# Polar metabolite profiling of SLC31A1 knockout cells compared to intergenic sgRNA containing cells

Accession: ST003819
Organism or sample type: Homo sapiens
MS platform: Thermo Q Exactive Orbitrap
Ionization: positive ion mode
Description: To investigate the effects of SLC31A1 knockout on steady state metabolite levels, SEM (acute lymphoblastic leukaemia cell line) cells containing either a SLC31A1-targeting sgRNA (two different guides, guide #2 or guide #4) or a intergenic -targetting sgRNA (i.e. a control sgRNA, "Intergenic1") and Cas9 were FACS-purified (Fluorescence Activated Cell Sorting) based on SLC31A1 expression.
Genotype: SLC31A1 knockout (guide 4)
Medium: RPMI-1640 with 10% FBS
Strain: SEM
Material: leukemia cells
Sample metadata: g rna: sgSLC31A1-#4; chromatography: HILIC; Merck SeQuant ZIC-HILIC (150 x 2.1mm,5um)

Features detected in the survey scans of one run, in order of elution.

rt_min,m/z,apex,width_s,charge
9.82,148.109,5.5e5,10,-
9.82,85.028,4.6e5,25,-
9.82,392.287,3.1e5,511,-
9.84,86.096,2.1e6,15,-
9.84,263.049,2.0e6,15,-
9.84,114.091,1.3e6,16,-
9.84,166.026,1.0e6,14,-
9.84,131.034,8.7e5,9,-
9.84,419.315,8.6e5,7,-
9.84,353.097,2.7e5,10,-
9.84,89.055,2.5e5,11,-
9.86,156.042,1.3e6,14,-
9.86,339.107,1.1e6,10,-
9.86,176.092,6.8e5,15,-
9.86,164.055,6.6e5,22,-
9.86,80.973,6.1e5,10,-
9.86,139.087,4.8e5,20,-
9.86,202.977,4.3e5,15,-
9.86,164.067,4.0e5,122,-
9.86,107.065,3.0e5,7,-
9.88,184.089,1.9e6,13,-
9.88,71.073,8.5e5,9,-
9.88,90.091,3.2e5,6,-
9.90,277.055,7.4e5,10,-
9.90,130.089,2.9e5,6,-
9.92,275.039,7.9e5,11,-
9.92,284.032,5.2e5,20,-
9.92,178.122,3.5e5,36,-
9.93,114.055,7.3e5,16,-
9.93,207.059,5.6e5,22,-
9.93,202.180,4.9e5,483,-
9.93,132.121,3.6e5,21,-
9.93,95.060,2.8e5,7,-
9.93,124.997,2.8e5,7,-
9.95,176.103,1.9e6,10,-
9.95,159.076,1.9e6,14,-
9.95,184.046,1.0e6,3,-
9.95,203.066,8.9e5,16,-
9.95,710.115,5.9e5,9,-
9.95,303.118,4.2e5,24,-
9.95,113.071,2.6e5,15,-
9.97,215.103,4.4e5,10,-
9.97,405.100,3.1e5,29,-
9.99,282.118,1.9e6,16,1
9.99,118.050,1.5e6,14,-
9.99,688.133,1.3e6,10,1
9.99,301.102,5.3e5,12,-
9.99,231.050,4.8e5,11,-
9.99,239.066,4.3e5,13,-
9.99,329.004,4.3e5,23,-
9.99,187.126,3.9e5,16,-
9.99,183.113,3.6e5,20,-
9.99,226.071,3.1e5,81,-
9.99,318.118,3.0e5,17,-
9.99,691.136,2.3e5,7,-
10.01,222.029,1.3e6,25,-
10.01,184.010,1.1e6,11,-
10.01,273.071,6.0e5,10,-
10.01,306.074,4.4e5,9,-
10.01,100.039,2.6e5,39,-
10.01,135.102,2.4e5,483,-
10.01,313.102,2.2e5,20,-
10.03,398.081,2.3e6,15,1
10.03,185.044,1.9e6,10,-
10.03,203.055,9.7e5,13,-
10.03,346.112,3.8e5,12,-
10.03,273.108,3.5e5,39,-
10.03,146.045,2.7e5,22,-
10.05,134.045,1.7e6,9,-
10.05,139.055,1.3e6,8,-
10.05,527.051,1.0e6,13,-
10.05,380.118,7.8e5,83,-
10.05,256.081,7.4e5,14,-
10.05,92.046,4.3e5,8,-
10.05,223.100,4.1e5,22,-
10.05,331.113,3.2e5,59,-
10.05,289.054,2.9e5,9,-
10.05,424.144,2.8e5,52,-
10.05,181.097,2.7e5,50,-
10.05,284.097,2.3e5,16,-
10.07,132.065,1.3e6,47,-
10.07,172.116,5.4e5,15,-
10.07,150.076,3.4e5,38,-
10.07,112.039,2.9e5,62,-
10.07,285.071,2.7e5,9,-
10.07,376.026,2.7e5,12,-
10.07,428.139,2.5e5,9,-
10.07,213.123,2.3e5,17,-
10.07,290.098,2.3e5,6,-
10.07,356.097,2.2e5,18,-
10.07,327.070,2.2e5,16,-
10.09,140.011,1.2e6,9,-
10.09,195.003,7.1e5,10,-
10.09,192.050,6.3e5,17,-
10.09,250.998,3.4e5,8,-
10.09,298.092,3.0e5,12,-
10.09,158.154,2.8e5,484,-
10.09,180.029,2.5e5,12,-
10.11,215.016,1.4e6,9,-
10.11,214.035,1.2e6,13,-
10.11,279.118,7.8e5,16,-
10.11,254.066,5.9e5,21,-
10.11,404.118,5.9e5,22,-
10.11,246.097,5.6e5,29,-
10.11,210.061,5.3e5,8,-
10.11,257.077,5.2e5,17,-
10.11,286.103,4.9e5,13,-
10.11,366.083,4.1e5,8,-
10.11,348.070,3.2e5,16,-
10.11,324.128,3.0e5,38,-
10.11,264.071,2.8e5,14,-
10.11,81.045,2.8e5,15,-
10.11,680.477,2.3e5,22,-
10.13,275.087,2.2e6,12,-
10.13,166.063,1.2e6,7,-
10.13,310.113,9.6e5,53,1
10.13,166.060,4.0e5,20,-
10.13,450.018,3.8e5,13,-
10.13,213.094,3.4e5,263,-
10.13,343.113,2.6e5,47,-
10.13,146.081,2.5e5,16,-
10.15,217.070,2.7e5,23,-
10.16,202.071,1.5e6,52,-
10.16,284.076,6.8e5,24,-
10.16,277.102,6.8e5,14,-
10.16,224.055,4.3e5,30,-
10.16,406.133,2.3e5,60,-
10.18,243.050,7.0e5,13,-
10.18,175.071,7.0e5,14,-
10.18,301.053,4.8e5,10,-
10.18,393.102,4.6e5,26,-
10.18,168.138,3.5e5,468,-
10.18,279.071,3.1e5,14,-
10.18,307.113,2.5e5,69,-
10.18,212.177,2.3e5,17,-
10.18,166.097,2.2e5,10,-
10.20,234.077,1.8e6,31,1
10.20,321.053,1.1e6,13,-
10.20,489.114,7.8e5,10,1
10.20,277.150,3.7e5,16,-
10.20,287.158,2.6e5,7,-
10.22,269.076,7.2e5,12,-
10.22,250.051,5.2e5,18,-
10.22,276.107,5.1e5,54,-
10.22,153.066,3.6e5,30,-
10.22,168.065,2.9e5,61,-
10.22,355.113,2.3e5,25,-
10.24,289.102,4.7e5,45,-
10.24,187.021,3.5e5,8,-
10.24,271.092,3.5e5,40,-
10.24,373.123,2.6e5,33,-
10.24,215.094,2.5e5,65,-
10.24,281.076,2.2e5,13,-
10.26,83.060,1.9e6,184,-
10.26,146.165,1.1e6,15,-
10.26,193.090,5.7e5,33,-
10.26,156.077,5.1e5,23,-
10.26,259.092,4.7e5,18,-
10.26,773.149,4.7e5,10,-
10.26,117.066,4.3e5,31,-
10.26,757.086,3.4e5,12,-
10.26,328.102,2.2e5,48,-
10.28,245.113,2.1e6,14,1
10.28,242.066,1.7e6,33,1
10.28,608.088,1.5e6,13,1
10.28,359.060,1.2e6,17,1
10.28,296.064,1.1e6,12,-
10.28,270.044,8.7e5,18,-
10.28,138.055,7.9e5,20,-
10.28,111.055,4.2e5,23,-
10.28,212.105,3.8e5,89,-
10.28,433.095,3.6e5,23,-
10.28,189.087,3.6e5,20,-
10.28,227.102,2.9e5,16,-
10.28,542.135,2.8e5,18,-
10.28,395.137,2.6e5,10,-
10.28,157.061,2.2e5,21,-
10.30,188.052,7.0e5,10,-
10.30,72.044,6.6e5,22,-
10.30,339.120,5.8e5,14,-
10.30,376.123,5.1e5,22,-
10.30,244.048,3.7e5,16,-
10.30,269.048,3.1e5,18,-
10.30,201.087,2.9e5,47,-
10.30,129.139,2.8e5,17,-
10.30,630.069,2.3e5,14,-
10.30,95.060,2.3e5,33,-
10.30,277.055,2.3e5,9,-
10.30,103.039,2.2e5,23,-
10.32,167.068,1.2e6,17,-
10.32,305.097,8.2e5,33,-
10.32,212.103,3.4e5,37,-
10.32,253.082,2.5e5,14,-
10.34,212.055,2.2e6,27,-
10.34,374.107,1.8e6,16,1
10.34,394.134,1.4e6,17,-
10.34,360.139,6.0e5,9,-
10.34,166.012,4.9e5,8,-
10.34,377.158,3.6e5,13,-
10.34,207.097,3.5e5,18,-
10.34,166.057,3.1e5,12,-
10.36,197.092,8.2e5,28,-
10.36,263.076,6.9e5,25,-
10.36,194.045,5.6e5,13,-
10.36,214.099,4.9e5,243,-
10.36,227.066,4.7e5,21,-
10.36,266.123,3.6e5,27,-
10.36,315.118,2.8e5,23,-
10.36,120.044,2.5e5,13,-
10.36,576.176,2.3e5,16,-
10.38,196.081,1.1e6,14,-
10.38,134.117,1.0e6,17,-
10.38,215.066,1.0e6,14,-
10.38,252.048,8.2e5,13,-
10.38,294.118,3.9e5,71,-
10.38,197.056,3.2e5,30,-
10.39,450.124,5.9e5,15,-
10.39,185.056,5.2e5,18,-
10.39,340.064,5.0e5,16,-
10.39,166.050,4.2e5,37,-
10.39,323.116,3.2e5,53,-
10.43,174.076,1.8e6,32,-
10.43,245.077,6.2e5,18,-
10.43,347.097,2.2e5,10,-
10.45,304.102,1.9e6,61,1
10.45,167.034,8.7e5,12,-
10.45,197.044,7.0e5,10,-
10.45,255.047,5.2e5,8,-
10.45,229.082,4.0e5,22,-
10.45,365.068,3.0e5,20,-
10.45,141.018,2.9e5,13,-
10.45,663.452,2.6e5,154,-
10.45,336.128,2.3e5,32,-
10.45,139.050,2.3e5,229,-
10.47,299.087,3.7e5,31,-
10.47,306.118,3.5e5,56,-
10.49,231.097,2.0e6,12,1
10.49,171.040,9.5e5,8,-
10.49,156.065,6.5e5,17,-
10.49,274.092,5.0e5,86,-
10.49,220.045,3.2e5,8,-
10.49,305.026,2.4e5,8,-
10.49,155.045,2.3e5,17,-
10.49,129.018,2.2e5,9,-
10.51,204.086,1.7e6,41,-
10.51,289.053,1.6e6,10,-
10.51,139.087,1.5e6,16,-
10.51,191.066,1.1e6,14,-
10.51,249.060,9.3e5,10,-
10.51,225.050,3.5e5,14,-
10.51,196.060,2.8e5,76,-
10.51,360.113,2.4e5,15,-
10.51,74.060,2.3e5,58,-
10.51,137.064,2.2e5,16,-
10.53,260.076,1.5e6,65,1
10.53,173.044,1.2e6,10,-
10.53,235.092,7.1e5,20,-
10.53,286.092,5.4e5,28,-
10.53,155.034,3.4e5,15,-
10.53,359.108,2.7e5,99,-
10.53,370.134,2.3e5,7,-
10.53,305.048,2.3e5,10,-
10.53,329.127,2.2e5,15,-
10.55,217.032,8.7e5,9,-
10.55,213.059,2.6e5,22,-
10.55,209.003,2.5e5,16,-
10.55,137.023,2.4e5,10,-
10.57,249.045,1.4e6,10,-
10.57,217.082,8.5e5,14,-
10.57,352.104,6.6e5,16,-
10.57,316.102,4.1e5,38,-
10.57,282.060,3.6e5,48,-
10.57,184.139,2.8e5,30,-
10.57,377.118,2.3e5,48,-
10.59,164.055,2.0e6,9,-
10.59,320.097,1.1e6,75,-
10.59,262.092,1.1e6,68,-
10.59,334.113,8.7e5,36,-
10.59,392.118,6.2e5,73,-
10.59,335.108,4.8e5,30,-
10.59,349.075,2.7e5,16,-
10.59,297.100,2.2e5,42,-
10.61,232.081,1.9e6,40,1
10.61,352.123,1.5e6,25,-
10.61,326.108,1.1e6,36,-
10.61,269.077,5.8e5,23,-
10.61,386.071,4.5e5,14,-
10.61,297.071,2.7e5,20,-
10.61,440.139,2.7e5,89,-
10.63,293.098,1.7e6,37,-
10.63,300.071,7.8e5,76,-
10.63,327.082,6.3e5,14,-
10.63,226.056,6.1e5,9,-
10.63,439.020,3.5e5,9,-
10.64,244.045,2.3e6,15,-
10.64,422.129,4.5e5,63,-
10.64,307.065,4.5e5,15,-
10.64,226.034,3.9e5,13,-
10.64,315.082,3.9e5,28,-
10.64,193.134,3.2e5,432,-
10.64,386.128,2.3e5,18,-
10.66,480.134,6.3e5,15,-
10.66,344.097,5.7e5,89,-
10.66,124.039,4.1e5,69,-
10.66,183.029,2.9e5,29,-
10.66,329.048,2.7e5,12,-
10.68,332.097,1.0e6,51,-
10.68,340.123,5.0e5,25,-
10.68,204.050,2.8e5,16,-
10.70,287.087,4.1e5,77,-
10.70,374.119,3.3e5,10,-
10.70,356.097,3.2e5,59,-
10.70,245.048,2.7e5,10,-
10.72,263.123,1.3e6,8,-
10.72,207.061,1.2e6,13,-
10.72,426.124,4.6e5,85,-
10.72,468.134,3.8e5,33,-
10.74,391.086,7.0e5,18,-
10.74,316.113,5.6e5,17,-
10.74,251.066,2.9e5,7,-
10.74,403.097,2.2e5,17,-
10.76,146.045,1.2e6,10,-
10.76,144.982,9.3e5,112,-
10.76,410.129,5.6e5,71,-
10.76,146.980,4.5e5,88,-
10.76,356.118,3.8e5,44,-
10.76,823.426,3.4e5,27,3
10.76,180.029,2.5e5,15,-
10.78,172.024,1.8e6,12,-
10.78,143.045,6.7e5,12,-
10.78,221.113,5.9e5,40,-
10.78,201.051,4.7e5,17,-
10.78,382.134,4.2e5,54,-
10.78,333.093,3.5e5,15,-
10.78,209.056,3.0e5,16,-
10.78,431.079,2.7e5,17,-
10.78,145.061,2.5e5,9,-
10.78,152.034,2.5e5,133,-
10.78,301.053,2.4e5,14,-
10.80,312.071,4.6e5,75,-
10.80,365.118,4.5e5,32,-
10.80,395.128,3.1e5,13,-
10.80,199.035,2.3e5,7,-
10.82,198.040,1.7e6,14,-
10.82,706.510,1.1e6,29,-
10.82,316.066,7.0e5,16,-
10.82,250.056,6.1e5,16,-
10.82,432.113,3.4e5,87,-
10.82,430.097,2.9e5,118,-
10.84,706.081,1.9e6,31,-
10.84,335.073,5.1e5,9,-
10.84,618.573,3.6e5,14,-
10.84,279.082,3.1e5,18,-
10.86,270.061,7.9e5,51,-
10.86,303.082,3.6e5,59,-
10.86,184.048,3.0e5,10,-
10.86,466.118,2.9e5,98,-
10.86,170.081,2.2e5,31,-
10.88,617.821,2.0e6,31,-
10.88,350.108,1.8e6,22,1
10.88,161.056,1.1e6,28,-
10.88,705.794,8.5e5,27,1
10.88,706.654,5.9e5,16,-
10.88,317.097,3.3e5,83,-
10.88,386.107,3.0e5,55,-
10.88,452.139,2.8e5,84,-
10.88,223.075,2.7e5,6,-
10.88,401.069,2.4e5,13,-
10.88,382.076,2.3e5,12,-
10.90,706.224,1.8e6,33,-
10.90,296.097,1.7e6,73,-
10.90,292.102,1.2e6,67,-
10.90,234.061,9.3e5,46,-
10.90,275.037,4.0e5,9,-
10.90,261.021,2.5e5,12,-
10.90,339.102,2.4e5,12,-
10.90,297.071,2.3e5,69,-
10.91,263.087,8.5e5,14,-
10.91,342.081,7.1e5,35,-
10.91,420.113,7.0e5,73,-
10.91,438.124,5.1e5,73,-
10.91,156.029,3.3e5,122,-
10.91,285.071,3.3e5,53,-
10.91,400.087,3.1e5,121,-
10.91,243.134,2.3e5,40,-
10.93,618.197,1.8e6,37,-
10.93,366.102,1.0e6,69,-
10.93,329.097,3.0e5,97,-
10.93,323.108,2.9e5,67,-
10.93,414.102,2.6e5,89,-
10.93,434.128,2.5e5,60,-
10.95,302.087,1.3e6,52,1
10.95,618.323,1.2e6,29,-
10.95,222.061,1.0e6,37,-
10.95,823.594,5.8e5,16,-
10.95,238.056,5.1e5,12,-
10.95,710.033,2.6e5,6,-
10.95,488.103,2.3e5,9,-
10.97,618.448,6.6e5,17,-
10.97,567.968,3.8e5,12,-
